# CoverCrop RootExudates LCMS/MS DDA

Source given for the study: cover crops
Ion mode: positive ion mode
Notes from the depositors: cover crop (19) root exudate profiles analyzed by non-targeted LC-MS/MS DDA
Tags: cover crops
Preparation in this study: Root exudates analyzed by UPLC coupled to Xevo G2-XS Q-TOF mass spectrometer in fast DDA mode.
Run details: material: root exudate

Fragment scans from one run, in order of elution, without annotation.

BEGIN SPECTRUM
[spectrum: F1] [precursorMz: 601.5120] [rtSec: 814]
# mz	RA
87.045	47
109.097	49
177.115	47
298.247	47
319.190	53
352.237	49
433.342	51
449.367	53
516.865	100
560.159	78
END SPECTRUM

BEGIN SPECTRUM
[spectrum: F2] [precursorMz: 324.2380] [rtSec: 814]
# mz	RA
133.108	43
165.094	50
187.119	42
213.154	40
226.153	40
228.182	62
266.193	63
283.049	100
290.068	50
294.137	57
END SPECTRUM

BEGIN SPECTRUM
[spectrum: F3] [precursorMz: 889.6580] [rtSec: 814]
# mz	RA
60.049	30
173.119	31
175.126	30
201.171	31
272.189	26
433.322	36
622.393	29
872.622	26
882.662	100
889.666	49
END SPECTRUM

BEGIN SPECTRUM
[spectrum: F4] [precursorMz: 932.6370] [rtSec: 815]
# mz	RA
117.082	17
323.188	18
421.368	19
613.420	19
617.516	24
632.453	19
844.366	23
887.565	24
923.956	17
932.642	100
END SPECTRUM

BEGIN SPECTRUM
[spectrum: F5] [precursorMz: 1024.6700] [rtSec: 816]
# mz	RA
175.133	11
245.214	9
330.224	12
389.265	15
484.320	12
553.350	8
553.388	100
554.411	12
797.765	21
941.947	13
END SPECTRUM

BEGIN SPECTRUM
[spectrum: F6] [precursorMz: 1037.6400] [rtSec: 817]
# mz	RA
173.119	58
207.038	69
297.194	72
341.015	56
429.085	61
599.867	58
738.419	58
930.647	83
954.975	64
993.651	100
END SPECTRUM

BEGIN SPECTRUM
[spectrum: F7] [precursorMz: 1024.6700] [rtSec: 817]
# mz	RA
322.721	6
357.060	5
415.047	5
517.230	4
551.372	9
553.397	9
554.159	4
739.480	5
777.822	4
1024.655	100
END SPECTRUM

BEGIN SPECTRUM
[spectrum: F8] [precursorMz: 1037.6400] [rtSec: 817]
# mz	RA
115.114	41
356.064	41
533.892	43
689.918	41
802.433	50
1003.760	100
END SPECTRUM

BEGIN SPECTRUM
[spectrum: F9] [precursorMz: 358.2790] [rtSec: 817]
# mz	RA
91.053	51
111.028	42
121.098	50
145.038	75
158.097	48
241.085	44
245.156	63
342.271	36
343.278	42
343.299	100
END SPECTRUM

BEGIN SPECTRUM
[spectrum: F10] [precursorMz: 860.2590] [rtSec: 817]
# mz	RA
101.062	100
295.281	70
314.308	52
331.228	59
340.277	91
657.482	46
783.706	52
787.563	52
829.466	61
860.248	48
END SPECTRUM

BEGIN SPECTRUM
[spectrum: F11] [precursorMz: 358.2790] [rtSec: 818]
# mz	RA
81.065	44
116.052	37
175.063	100
200.765	38
214.059	37
233.122	35
245.121	38
285.133	35
316.210	73
340.303	69
END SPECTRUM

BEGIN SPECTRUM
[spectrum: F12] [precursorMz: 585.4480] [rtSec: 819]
# mz	RA
109.100	15
123.113	12
133.085	25
259.078	14
323.124	15
330.193	12
349.319	12
372.247	14
579.425	16
585.452	100
END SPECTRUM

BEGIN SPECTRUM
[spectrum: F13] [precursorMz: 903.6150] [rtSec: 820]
# mz	RA
369.380	7
540.237	4
674.495	5
719.520	5
744.624	5
746.522	5
818.965	6
859.799	5
885.409	9
903.610	100
END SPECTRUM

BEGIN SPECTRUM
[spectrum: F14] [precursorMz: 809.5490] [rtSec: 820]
# mz	RA
117.103	4
215.146	4
255.158	5
327.164	3
541.373	4
555.475	4
698.973	5
747.535	3
780.039	3
809.551	100
END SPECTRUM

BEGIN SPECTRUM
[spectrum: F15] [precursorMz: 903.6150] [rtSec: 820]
# mz	RA
232.163	4
261.143	3
361.131	3
530.287	3
616.481	4
756.598	4
806.757	4
820.527	3
876.581	6
903.617	100
END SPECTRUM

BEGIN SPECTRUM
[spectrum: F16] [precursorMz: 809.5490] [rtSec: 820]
# mz	RA
176.140	5
227.197	5
391.810	5
478.371	6
538.375	5
538.470	8
594.569	6
747.456	8
795.171	5
809.557	100
END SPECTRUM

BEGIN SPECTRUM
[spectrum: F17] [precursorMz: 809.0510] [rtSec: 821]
# mz	RA
101.099	4
227.203	4
298.249	3
405.326	3
525.782	3
554.416	4
671.934	6
745.707	3
765.589	4
809.053	100
END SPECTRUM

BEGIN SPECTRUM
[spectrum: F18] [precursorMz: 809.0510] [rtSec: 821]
# mz	RA
230.157	4
374.214	3
445.240	3
460.427	4
496.332	3
726.575	5
731.599	3
745.707	2
764.498	3
809.048	100
END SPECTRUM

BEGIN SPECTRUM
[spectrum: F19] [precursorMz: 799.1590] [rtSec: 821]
# mz	RA
88.080	7
253.214	6
283.295	7
380.753	6
404.052	6
455.364	6
553.361	7
579.314	7
675.548	11
799.165	100
END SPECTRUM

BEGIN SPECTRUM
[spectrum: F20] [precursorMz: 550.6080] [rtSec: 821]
# mz	RA
83.089	100
119.045	81
270.188	49
285.293	46
335.296	68
391.083	49
444.421	46
469.345	66
469.953	59
511.298	90
END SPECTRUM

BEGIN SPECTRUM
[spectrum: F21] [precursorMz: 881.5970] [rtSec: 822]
# mz	RA
117.088	5
506.475	4
611.960	4
619.497	4
656.244	7
724.986	4
735.754	8
749.217	5
831.031	4
881.604	100
END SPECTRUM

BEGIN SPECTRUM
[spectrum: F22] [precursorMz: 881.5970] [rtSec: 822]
# mz	RA
174.152	3
250.155	3
331.216	3
481.101	3
486.282	4
691.435	4
712.719	3
764.589	3
841.006	6
881.596	100
END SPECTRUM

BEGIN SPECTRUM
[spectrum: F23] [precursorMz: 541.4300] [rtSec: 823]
# mz	RA
89.062	16
95.088	22
120.080	15
123.123	19
133.079	15
195.118	16
268.970	18
296.100	18
525.395	20
541.430	100
END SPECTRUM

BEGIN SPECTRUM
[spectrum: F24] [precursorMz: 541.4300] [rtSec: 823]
# mz	RA
69.072	100
89.062	78
120.070	93
207.061	93
212.153	89
358.199	67
469.324	78
523.223	67
END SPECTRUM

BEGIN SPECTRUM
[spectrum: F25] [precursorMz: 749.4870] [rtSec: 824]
# mz	RA
169.129	8
182.107	7
255.156	11
358.029	21
377.223	7
477.345	6
532.393	6
611.520	7
634.416	6
749.485	100
END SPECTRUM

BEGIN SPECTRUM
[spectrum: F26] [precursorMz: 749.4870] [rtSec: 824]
# mz	RA
205.140	88
210.158	47
312.261	100
362.351	51
433.331	49
472.728	51
508.348	49
551.513	59
575.437	53
736.109	49
END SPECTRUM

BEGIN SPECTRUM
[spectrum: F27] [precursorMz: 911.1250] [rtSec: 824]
# mz	RA
115.080	3
585.645	2
608.714	9
646.484	2
655.569	2
676.486	3
787.445	2
848.971	2
873.596	2
911.120	100
END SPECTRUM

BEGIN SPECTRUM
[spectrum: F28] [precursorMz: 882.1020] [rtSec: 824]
# mz	RA
145.121	3
171.062	7
199.099	4
203.090	4
573.311	3
631.331	3
790.571	4
826.683	3
841.603	3
882.098	100
END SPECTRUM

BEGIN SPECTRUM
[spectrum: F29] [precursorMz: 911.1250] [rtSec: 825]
# mz	RA
210.187	2
282.061	2
397.200	2
437.414	4
486.839	2
553.381	2
559.478	3
660.507	3
802.983	2
911.122	100
END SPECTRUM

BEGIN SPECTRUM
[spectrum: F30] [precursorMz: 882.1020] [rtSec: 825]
# mz	RA
498.353	2
541.835	4
543.589	2
559.426	2
581.494	2
690.480	2
802.556	2
809.709	3
817.391	4
882.098	100
END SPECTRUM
